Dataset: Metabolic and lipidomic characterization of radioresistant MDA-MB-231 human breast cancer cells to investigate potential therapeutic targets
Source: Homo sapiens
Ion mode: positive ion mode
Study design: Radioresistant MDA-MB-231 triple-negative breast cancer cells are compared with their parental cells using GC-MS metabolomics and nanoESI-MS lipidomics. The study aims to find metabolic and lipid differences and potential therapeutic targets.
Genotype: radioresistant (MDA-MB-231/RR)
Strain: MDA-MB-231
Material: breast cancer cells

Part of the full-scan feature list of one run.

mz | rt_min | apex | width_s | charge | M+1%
812.3 | 0.42 | 2.4e4 | 7 | - | -
809.8 | 0.42 | 2.1e4 | 9 | - | -
1169.1 | 0.42 | 2.0e4 | 6 | - | -
1168.6 | 0.42 | 1.9e4 | 3 | - | -
633.0 | 0.42 | 1.9e4 | 1 | - | -
757.8 | 0.42 | 1.8e4 | 1 | - | -
613.6 | 0.42 | 1.7e4 | 1 | - | -
1072.2 | 0.42 | 1.6e4 | 1 | - | -
795.5 | 0.42 | 2.6e4 | 2 | - | -
671.3 | 0.42 | 2.1e4 | 5 | - | -
597.0 | 0.42 | 2.0e4 | 8 | - | -
985.9 | 0.42 | 1.8e4 | 2 | - | -
718.8 | 0.42 | 1.7e4 | 1 | - | -
746.6 | 0.42 | 3.0e4 | 2 | 1 | 74
508.7 | 0.42 | 2.8e4 | 6 | - | -
1033.8 | 0.42 | 2.3e4 | 5 | - | -
1008.2 | 0.42 | 2.0e4 | 2 | - | -
562.6 | 0.42 | 1.7e4 | 1 | - | -
594.1 | 0.42 | 3.5e4 | 2 | - | -
1036.5 | 0.42 | 3.0e4 | 2 | 1 | 79
834.1 | 0.42 | 2.9e4 | 8 | 1 | 66
832.1 | 0.42 | 2.4e4 | 6 | - | -
706.5 | 0.42 | 2.3e4 | 4 | - | -
598.4 | 0.42 | 2.1e4 | 3 | - | -
592.5 | 0.43 | 3.5e4 | 2 | - | -
895.1 | 0.43 | 2.7e4 | 2 | - | -
808.7 | 0.43 | 2.6e4 | 9 | - | -
985.6 | 0.43 | 2.5e4 | 1 | - | -
522.5 | 0.43 | 2.1e4 | 2 | - | -
778.2 | 0.43 | 2.1e4 | 8 | - | -
676.6 | 0.43 | 2.0e4 | 1 | - | -
480.8 | 0.43 | 1.8e4 | 1 | - | -
748.1 | 0.43 | 1.8e4 | 3 | - | -
1170.0 | 0.43 | 1.7e4 | 1 | - | -
597.4 | 0.43 | 1.7e4 | 1 | - | -
768.4 | 0.43 | 3.2e4 | 8 | - | -
703.5 | 0.43 | 2.7e4 | 8 | - | -
643.0 | 0.43 | 2.5e4 | 6 | - | -
504.6 | 0.43 | 2.4e4 | 5 | - | -
629.2 | 0.43 | 2.1e4 | 3 | - | -
638.7 | 0.43 | 2.0e4 | 3 | - | -
837.4 | 0.43 | 1.8e4 | 2 | - | -
719.5 | 0.43 | 1.7e4 | 4 | - | -
628.7 | 0.43 | 1.7e4 | 3 | - | -
576.6 | 0.43 | 3.5e4 | 6 | - | -
624.9 | 0.43 | 2.8e4 | 6 | - | -
585.4 | 0.43 | 2.8e4 | 4 | - | -
809.6 | 0.43 | 2.5e4 | 7 | - | -
814.4 | 0.43 | 2.3e4 | 5 | - | -
773.6 | 0.43 | 1.7e4 | 2 | - | -
1035.6 | 0.43 | 3.0e4 | 7 | - | -
609.7 | 0.43 | 2.7e4 | 1 | - | -
1073.7 | 0.43 | 2.6e4 | 0 | - | -
1039.1 | 0.43 | 2.5e4 | 6 | 1 | 79
687.1 | 0.43 | 2.3e4 | 3 | - | -
806.0 | 0.43 | 2.2e4 | 8 | - | -
591.0 | 0.43 | 2.2e4 | 2 | - | -
575.7 | 0.43 | 2.1e4 | 2 | - | -
1045.0 | 0.43 | 1.9e4 | 1 | - | -
687.7 | 0.43 | 2.4e4 | 5 | - | -
639.2 | 0.43 | 2.1e4 | 11 | - | -
680.0 | 0.43 | 1.9e4 | 3 | - | -
611.9 | 0.44 | 3.1e4 | 9 | - | -
1037.2 | 0.44 | 2.8e4 | 7 | - | -
1168.1 | 0.44 | 2.6e4 | 7 | - | -
730.4 | 0.44 | 2.5e4 | 12 | - | -
896.2 | 0.44 | 2.5e4 | 4 | - | -
606.8 | 0.44 | 2.3e4 | 9 | - | -
613.1 | 0.44 | 2.3e4 | 10 | - | -
616.9 | 0.44 | 2.2e4 | 8 | - | -
783.5 | 0.44 | 2.1e4 | 13 | - | -
735.2 | 0.44 | 1.9e4 | 3 | - | -
793.1 | 0.44 | 1.7e4 | 10 | - | -
1014.2 | 0.44 | 3.4e4 | 8 | - | -
1014.6 | 0.44 | 3.1e4 | 3 | - | -
607.9 | 0.44 | 2.8e4 | 5 | - | -
579.5 | 0.44 | 2.7e4 | 6 | 1 | 53
522.2 | 0.44 | 2.5e4 | 1 | - | -
811.5 | 0.44 | 2.4e4 | 5 | - | -
780.6 | 0.44 | 2.2e4 | 2 | 1 | 71
843.5 | 0.44 | 2.0e4 | 2 | - | -
850.6 | 0.44 | 1.8e4 | 2 | - | -
633.1 | 0.44 | 1.7e4 | 2 | - | -
1056.6 | 0.44 | 1.7e4 | 1 | - | -
669.3 | 0.44 | 1.6e4 | 1 | - | -
832.8 | 0.44 | 3.4e4 | 4 | - | -
606.9 | 0.44 | 2.7e4 | 13 | - | -
579.8 | 0.44 | 2.5e4 | 13 | - | -
744.4 | 0.44 | 2.4e4 | 4 | - | -
772.7 | 0.44 | 2.3e4 | 9 | - | -
685.0 | 0.44 | 2.3e4 | 7 | - | -
821.3 | 0.44 | 2.3e4 | 8 | - | -
778.3 | 0.44 | 2.0e4 | 4 | - | -
763.5 | 0.44 | 1.9e4 | 4 | - | -
626.7 | 0.44 | 3.4e4 | 10 | - | -
608.4 | 0.44 | 2.5e4 | 2 | - | -
776.7 | 0.44 | 2.4e4 | 22 | - | -
796.2 | 0.44 | 2.3e4 | 7 | - | -
706.4 | 0.44 | 2.3e4 | 6 | - | -
794.5 | 0.44 | 1.8e4 | 4 | - | -
1040.1 | 0.44 | 1.7e4 | 1 | - | -
774.6 | 0.44 | 3.1e4 | 16 | - | -
1036.8 | 0.44 | 2.9e4 | 2 | - | -
565.1 | 0.44 | 2.5e4 | 7 | - | -
1027.6 | 0.44 | 1.9e4 | 3 | - | -
821.5 | 0.44 | 1.6e4 | 2 | - | -
843.8 | 0.45 | 1.9e4 | 3 | - | -
807.2 | 0.45 | 1.7e4 | 2 | - | -
960.0 | 0.45 | 1.7e4 | 1 | - | -
828.6 | 0.45 | 1.7e4 | 2 | - | -
825.1 | 0.45 | 2.4e4 | 3 | - | -
623.1 | 0.45 | 2.3e4 | 10 | - | -
836.8 | 0.45 | 2.2e4 | 1 | - | -
831.3 | 0.45 | 2.2e4 | 6 | - | -
550.7 | 0.45 | 1.7e4 | 1 | - | -
621.0 | 0.45 | 1.6e4 | 1 | - | -
790.6 | 0.45 | 2.6e4 | 4 | 1 | 81
627.6 | 0.45 | 2.0e4 | 3 | - | -
792.9 | 0.45 | 2.0e4 | 4 | - | -
615.4 | 0.45 | 1.7e4 | 1 | - | -
614.3 | 0.45 | 1.6e4 | 1 | - | -
784.5 | 0.45 | 3.5e4 | 5 | - | -
607.4 | 0.45 | 3.3e4 | 8 | - | -
577.6 | 0.45 | 3.0e4 | 9 | - | -
1168.4 | 0.45 | 2.7e4 | 6 | - | -
721.7 | 0.45 | 2.2e4 | 3 | - | -
668.1 | 0.45 | 2.1e4 | 2 | - | -
791.3 | 0.45 | 2.1e4 | 2 | - | -
827.3 | 0.45 | 2.0e4 | 4 | - | -
1042.4 | 0.45 | 2.0e4 | 2 | - | -
813.6 | 0.45 | 2.0e4 | 2 | - | -
1041.4 | 0.45 | 1.8e4 | 4 | - | -
630.9 | 0.45 | 1.7e4 | 4 | - | -
1033.2 | 0.45 | 2.1e4 | 3 | 1 | 98
987.6 | 0.45 | 1.9e4 | 2 | - | -
504.5 | 0.45 | 1.8e4 | 2 | - | -
655.0 | 0.45 | 1.8e4 | 1 | - | -
1026.8 | 0.45 | 1.7e4 | 1 | - | -
591.0 | 0.46 | 2.9e4 | 14 | - | -
522.5 | 0.46 | 2.3e4 | 15 | - | -
1042.0 | 0.46 | 2.1e4 | 8 | - | -
657.6 | 0.46 | 2.0e4 | 3 | - | -
905.9 | 0.46 | 1.8e4 | 2 | - | -
582.9 | 0.46 | 1.7e4 | 2 | - | -
707.3 | 0.46 | 1.7e4 | 3 | - | -
577.2 | 0.46 | 3.4e4 | 10 | - | -
815.1 | 0.46 | 3.1e4 | 13 | - | -
592.0 | 0.46 | 2.4e4 | 6 | - | -
684.1 | 0.46 | 1.6e4 | 1 | - | -
593.6 | 0.46 | 3.1e4 | 6 | - | -
808.2 | 0.46 | 2.8e4 | 4 | - | -
986.4 | 0.46 | 2.6e4 | 5 | - | -
614.9 | 0.46 | 2.6e4 | 8 | 1 | 57
624.3 | 0.46 | 2.4e4 | 3 | - | -
797.1 | 0.46 | 2.3e4 | 1 | - | -
1044.0 | 0.46 | 2.3e4 | 1 | 1 | 59
671.1 | 0.46 | 2.2e4 | 2 | 1 | 66
807.2 | 0.46 | 2.1e4 | 4 | - | -
1071.3 | 0.46 | 2.0e4 | 2 | - | -
1015.1 | 0.46 | 1.9e4 | 4 | - | -
642.5 | 0.46 | 1.7e4 | 2 | - | -
1041.0 | 0.46 | 1.7e4 | 1 | 1 | 100
778.5 | 0.46 | 1.6e4 | 2 | - | -
719.9 | 0.46 | 3.1e4 | 1 | - | -
774.2 | 0.46 | 3.0e4 | 2 | - | -
614.0 | 0.46 | 2.6e4 | 2 | - | -
640.9 | 0.46 | 2.4e4 | 11 | - | -
806.3 | 0.46 | 2.4e4 | 5 | - | -
687.6 | 0.46 | 2.4e4 | 12 | - | -
705.1 | 0.46 | 2.2e4 | 1 | - | -
826.4 | 0.46 | 2.0e4 | 2 | - | -
1031.3 | 0.46 | 1.9e4 | 1 | - | -
1008.4 | 0.46 | 1.9e4 | 5 | - | -
846.4 | 0.46 | 1.9e4 | 1 | - | -
485.4 | 0.46 | 1.8e4 | 1 | - | -
1021.8 | 0.46 | 1.8e4 | 1 | - | -
1032.0 | 0.46 | 1.7e4 | 1 | - | -
1057.1 | 0.46 | 1.7e4 | 1 | - | -
681.0 | 0.46 | 1.7e4 | 3 | - | -
680.2 | 0.46 | 1.6e4 | 4 | - | -
758.1 | 0.47 | 3.4e4 | 6 | - | -
762.3 | 0.47 | 3.2e4 | 8 | - | -
798.9 | 0.47 | 2.9e4 | 10 | - | -
1168.2 | 0.47 | 2.5e4 | 7 | - | -
985.8 | 0.47 | 2.4e4 | 2 | 1 | 91
1034.8 | 0.47 | 2.4e4 | 1 | - | -
797.4 | 0.47 | 2.3e4 | 5 | - | -
1028.1 | 0.47 | 2.1e4 | 1 | - | -
617.0 | 0.47 | 2.0e4 | 1 | - | -
703.8 | 0.47 | 1.8e4 | 1 | - | -
811.6 | 0.47 | 3.4e4 | 2 | - | -
671.5 | 0.47 | 2.7e4 | 1 | - | -
703.5 | 0.47 | 2.5e4 | 4 | - | -
522.3 | 0.47 | 2.3e4 | 7 | - | -
811.1 | 0.47 | 2.2e4 | 4 | - | -
639.8 | 0.47 | 2.1e4 | 6 | - | -
1040.0 | 0.47 | 1.9e4 | 1 | - | -
896.8 | 0.47 | 2.5e4 | 9 | - | -
822.7 | 0.47 | 2.5e4 | 4 | - | -
790.2 | 0.47 | 2.1e4 | 2 | - | -
